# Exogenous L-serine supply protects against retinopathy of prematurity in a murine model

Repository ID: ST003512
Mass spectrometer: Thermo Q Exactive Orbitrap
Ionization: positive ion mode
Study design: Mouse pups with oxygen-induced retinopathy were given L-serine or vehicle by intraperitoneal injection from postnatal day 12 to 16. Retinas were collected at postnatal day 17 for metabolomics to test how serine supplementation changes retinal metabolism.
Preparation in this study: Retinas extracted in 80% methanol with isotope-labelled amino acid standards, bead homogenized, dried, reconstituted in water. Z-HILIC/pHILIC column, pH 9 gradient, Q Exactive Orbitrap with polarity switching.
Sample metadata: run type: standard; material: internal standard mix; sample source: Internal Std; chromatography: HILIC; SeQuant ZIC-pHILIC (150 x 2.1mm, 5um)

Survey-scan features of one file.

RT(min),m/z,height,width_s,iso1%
4.81,128.0817,3.6e4,5,-
4.81,123.0664,3.2e4,5,-
4.81,156.0763,2.5e4,5,-
4.81,117.0659,2.4e4,13,-
4.81,170.0919,2.3e4,5,-
4.81,179.0922,2.3e4,5,-
4.81,167.0922,2.3e4,5,-
4.81,124.0505,2.0e4,9,-
4.81,141.0768,2.0e4,7,-
4.81,165.0766,2.0e4,9,-
4.81,164.0926,1.9e4,8,-
4.81,144.0653,1.9e4,27,-
4.81,107.0606,1.8e4,32,-
4.81,164.0815,1.8e4,7,-
4.81,139.0975,1.8e4,12,-
4.81,142.0972,1.6e4,8,-
4.81,150.1021,1.5e4,16,-
4.81,139.0611,1.3e4,10,-
4.81,121.0760,8.4e3,30,-
4.81,93.0451,7.9e3,60,-
4.81,202.1079,7.0e3,14,-
4.83,89.0714,3.7e4,18,-
4.83,131.0701,9.6e3,41,-
4.85,96.0447,4.5e4,17,-
4.85,183.9880,1.8e4,17,-
4.85,145.0968,1.7e4,18,-
4.85,253.1902,1.0e4,16,-
4.85,250.0854,9.9e3,202,-
4.85,98.0967,7.9e3,79,-
4.87,173.0803,9.5e3,59,-
4.89,227.0882,7.2e3,29,-
4.89,200.0730,6.8e3,14,-
4.92,144.9502,3.8e4,20,-
4.92,146.9477,1.8e4,30,-
4.92,323.0004,1.0e4,117,-
4.92,447.3457,9.5e3,168,-
4.92,316.2837,6.3e3,30,-
4.94,102.0665,1.7e4,5,-
4.96,420.9513,8.3e3,103,-
4.96,74.1088,7.5e3,10,-
4.96,359.0245,7.3e3,37,-
4.96,350.0763,6.9e3,14,-
4.96,142.0497,6.7e3,84,-
4.96,311.2613,6.6e3,12,-
5.00,221.8966,1.4e4,104,-
5.00,152.0702,7.9e3,141,-
5.03,244.0921,7.2e3,12,-
5.05,145.0127,3.5e4,6,-
5.05,122.0600,6.4e3,20,-
5.07,224.9874,1.5e4,137,-
5.07,388.3411,1.1e4,4,-
5.07,391.2830,9.6e3,179,-
5.07,345.0967,8.8e3,44,-
5.07,121.1011,7.8e3,5,-
5.07,150.0546,6.7e3,14,-
5.07,320.2422,6.1e3,24,-
5.09,200.0578,8.0e3,89,-
5.09,141.0907,7.2e3,49,-
5.11,231.0464,8.2e3,46,-
5.11,292.0699,6.4e3,63,-
5.16,145.0132,3.8e4,20,-
5.16,124.0726,1.4e4,17,-
5.16,206.1017,6.4e3,16,-
5.16,244.2263,6.2e3,8,-
5.18,259.1221,1.1e4,95,-
5.18,177.1268,7.1e3,36,-
5.18,127.0613,6.8e3,18,-
5.18,368.4240,6.4e3,8,-
5.20,116.0819,1.0e4,12,-
5.20,225.1260,9.6e3,51,-
5.22,396.9148,1.8e4,124,-
5.22,191.0727,1.0e4,207,-
5.22,179.0632,8.7e3,223,-
5.22,172.1327,6.6e3,22,-
5.22,200.0731,6.2e3,22,-
5.25,69.0453,5.6e4,11,-
5.25,169.1330,6.8e3,65,-
5.27,194.8853,3.0e4,104,-
5.27,128.9534,1.0e4,42,-
5.27,388.3410,7.9e3,11,-
5.27,139.0751,6.9e3,40,-
5.27,167.9932,6.8e3,31,-
5.27,78.3673,6.4e3,15,-
5.29,105.9536,6.0e4,19,-
5.29,307.0265,4.4e4,123,-
5.29,219.8984,1.6e4,96,-
5.29,284.3302,1.3e4,165,-
5.29,663.4521,1.2e4,151,-
5.29,751.5639,9.3e3,52,-
5.29,182.0806,6.2e3,7,-
5.31,212.8963,9.3e3,96,-
5.31,115.0754,9.2e3,157,-
5.31,234.9111,7.7e3,10,-
5.34,145.0143,2.5e4,18,-
5.36,192.8872,2.9e4,110,-
5.36,312.8812,1.2e4,16,-
5.36,314.8795,1.1e4,20,-
5.36,121.0760,7.0e3,15,-
5.36,123.1167,7.0e3,15,-
5.36,156.1491,6.5e3,43,-
